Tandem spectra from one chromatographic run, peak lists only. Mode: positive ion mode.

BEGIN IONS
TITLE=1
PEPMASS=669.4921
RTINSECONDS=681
122.100 15
158.964 25
226.951 60
279.262 11
294.938 32
312.296 15
362.923 37
430.906 13
667.402 32
669.492 100
END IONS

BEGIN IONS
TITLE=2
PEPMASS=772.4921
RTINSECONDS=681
158.964 20
226.952 95
362.926 50
430.914 41
498.902 31
566.892 100
567.882 16
634.880 23
702.869 16
772.491 64
END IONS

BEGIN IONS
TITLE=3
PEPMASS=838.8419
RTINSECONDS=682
197.976 15
226.953 100
362.928 34
430.914 57
431.915 16
498.901 38
537.914 16
566.886 60
634.876 24
702.866 73
END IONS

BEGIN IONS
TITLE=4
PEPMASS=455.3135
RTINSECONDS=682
320.859 8
369.666 7
385.244 7
386.961 7
452.519 36
453.240 8
453.274 9
453.306 8
453.521 40
455.313 100
END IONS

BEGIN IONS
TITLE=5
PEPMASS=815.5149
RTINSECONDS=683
158.962 11
200.956 18
226.953 26
362.922 18
376.949 14
424.777 14
425.052 12
539.845 12
813.656 17
815.515 100
END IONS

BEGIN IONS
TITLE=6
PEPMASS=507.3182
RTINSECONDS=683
253.887 6
265.964 7
320.168 6
374.923 7
433.746 7
437.234 12
441.300 9
459.230 6
505.328 8
507.323 100
END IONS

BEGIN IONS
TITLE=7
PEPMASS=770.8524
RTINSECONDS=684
158.965 32
226.951 100
265.964 31
362.925 61
430.920 37
469.921 20
498.896 51
500.910 20
566.886 44
634.873 36
END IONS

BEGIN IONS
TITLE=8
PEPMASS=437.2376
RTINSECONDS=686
217.106 5
252.889 5
267.055 6
301.169 8
320.864 5
399.263 5
428.855 5
435.231 8
435.296 5
437.236 100
END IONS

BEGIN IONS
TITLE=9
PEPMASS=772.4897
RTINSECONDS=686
158.966 18
226.950 100
265.962 19
362.926 59
430.912 29
431.913 13
469.924 16
498.900 32
634.873 16
772.492 73
END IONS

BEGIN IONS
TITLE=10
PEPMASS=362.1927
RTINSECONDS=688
133.941 6
158.964 41
226.951 100
227.212 6
257.956 6
305.156 7
319.139 8
360.131 9
360.166 10
362.191 30
END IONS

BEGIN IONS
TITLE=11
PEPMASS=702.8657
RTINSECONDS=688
158.967 25
226.950 65
227.950 14
294.941 17
362.925 54
401.943 13
430.913 100
498.901 27
566.883 26
701.012 18
END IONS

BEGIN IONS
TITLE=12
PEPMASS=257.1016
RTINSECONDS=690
154.062 8
189.047 7
189.085 6
190.907 7
202.116 7
211.156 7
255.189 5
257.099 100
END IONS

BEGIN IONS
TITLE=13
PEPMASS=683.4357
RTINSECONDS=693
158.971 12
215.160 6
226.952 16
379.914 6
494.569 7
547.799 7
613.344 12
614.954 7
681.531 9
683.430 100
END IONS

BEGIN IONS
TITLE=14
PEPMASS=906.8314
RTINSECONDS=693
158.962 25
226.952 100
430.913 20
460.229 22
494.564 20
520.243 19
566.887 25
606.282 19
903.565 42
904.574 40
END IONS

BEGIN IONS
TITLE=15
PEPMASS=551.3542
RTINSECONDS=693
140.080 7
140.957 7
226.953 8
254.284 11
270.989 7
362.923 7
481.264 30
503.248 9
549.327 7
551.355 100
END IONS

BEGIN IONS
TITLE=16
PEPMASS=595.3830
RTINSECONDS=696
158.967 18
226.955 27
252.890 8
254.278 10
362.935 13
492.557 7
510.585 8
525.293 19
526.297 11
595.381 100
END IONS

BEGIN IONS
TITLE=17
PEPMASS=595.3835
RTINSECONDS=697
158.964 8
226.953 21
294.940 10
305.156 9
362.926 9
497.224 8
525.295 14
526.288 20
593.636 9
595.382 100
END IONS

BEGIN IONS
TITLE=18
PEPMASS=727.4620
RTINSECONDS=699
226.951 21
252.877 19
320.864 15
405.076 10
483.751 9
685.434 56
686.437 28
687.441 24
725.398 15
727.461 100
END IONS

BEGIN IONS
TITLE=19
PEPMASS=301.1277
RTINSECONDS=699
162.995 7
165.012 6
184.890 9
199.061 6
243.123 6
299.116 9
299.154 11
299.177 10
299.216 6
301.127 100
END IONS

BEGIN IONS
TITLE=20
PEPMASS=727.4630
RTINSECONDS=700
226.946 4
274.147 3
663.500 3
671.619 3
685.436 100
686.438 52
687.440 13
688.442 4
725.500 3
727.458 34
END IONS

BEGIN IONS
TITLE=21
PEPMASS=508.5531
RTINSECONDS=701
168.104 34
242.274 34
284.290 55
304.973 53
315.181 35
427.201 35
435.224 59
441.260 37
441.292 100
506.524 37
END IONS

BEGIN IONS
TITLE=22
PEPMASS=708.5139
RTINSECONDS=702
439.202 23
495.266 87
496.267 28
497.269 18
551.327 53
552.331 26
607.388 19
663.453 100
664.456 26
708.508 81
END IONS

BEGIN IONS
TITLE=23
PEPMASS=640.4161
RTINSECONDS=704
129.986 23
170.094 17
197.975 13
226.961 16
245.116 12
500.909 13
569.327 14
637.389 25
637.449 12
640.410 100
END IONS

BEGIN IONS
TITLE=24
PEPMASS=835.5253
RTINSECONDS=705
173.078 100
174.082 13
226.951 81
294.940 11
362.925 14
430.911 17
566.888 16
634.880 11
702.859 18
771.473 10
END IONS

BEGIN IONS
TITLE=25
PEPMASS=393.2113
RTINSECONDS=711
149.021 5
158.962 5
199.086 4
226.951 8
314.976 4
362.200 5
390.123 5
390.201 4
391.193 5
393.210 100
END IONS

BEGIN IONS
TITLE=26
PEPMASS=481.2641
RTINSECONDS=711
303.105 5
346.893 5
394.419 6
410.961 5
411.236 6
441.294 11
442.299 5
478.560 5
479.271 5
481.261 100
END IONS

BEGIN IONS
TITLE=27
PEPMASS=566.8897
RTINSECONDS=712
158.965 39
226.952 100
284.302 12
294.937 13
303.212 8
362.927 31
430.913 19
431.919 9
530.531 9
540.867 8
END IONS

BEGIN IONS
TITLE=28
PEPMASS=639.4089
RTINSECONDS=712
98.058 5
158.963 8
226.952 15
255.289 7
261.129 5
265.960 9
294.939 5
364.927 5
637.395 7
639.409 100
END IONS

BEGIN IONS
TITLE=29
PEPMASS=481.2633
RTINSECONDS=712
226.118 8
232.125 8
264.111 7
368.221 7
436.968 8
441.300 29
442.302 23
478.529 7
479.231 8
481.263 100
END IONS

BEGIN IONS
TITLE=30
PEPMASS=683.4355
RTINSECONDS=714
158.972 7
226.955 7
265.971 4
305.165 5
495.257 5
613.343 9
614.345 7
673.870 5
681.387 4
683.436 100
END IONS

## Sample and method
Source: Cyanobacteria
MS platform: maXis
Study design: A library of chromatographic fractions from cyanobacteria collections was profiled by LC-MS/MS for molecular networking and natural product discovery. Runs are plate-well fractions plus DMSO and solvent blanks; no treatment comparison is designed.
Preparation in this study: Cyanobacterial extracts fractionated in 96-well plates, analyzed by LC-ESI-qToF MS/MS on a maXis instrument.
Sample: method: LC-ESI-qToF MS/MS, maXis
Title: Cyanobacteria
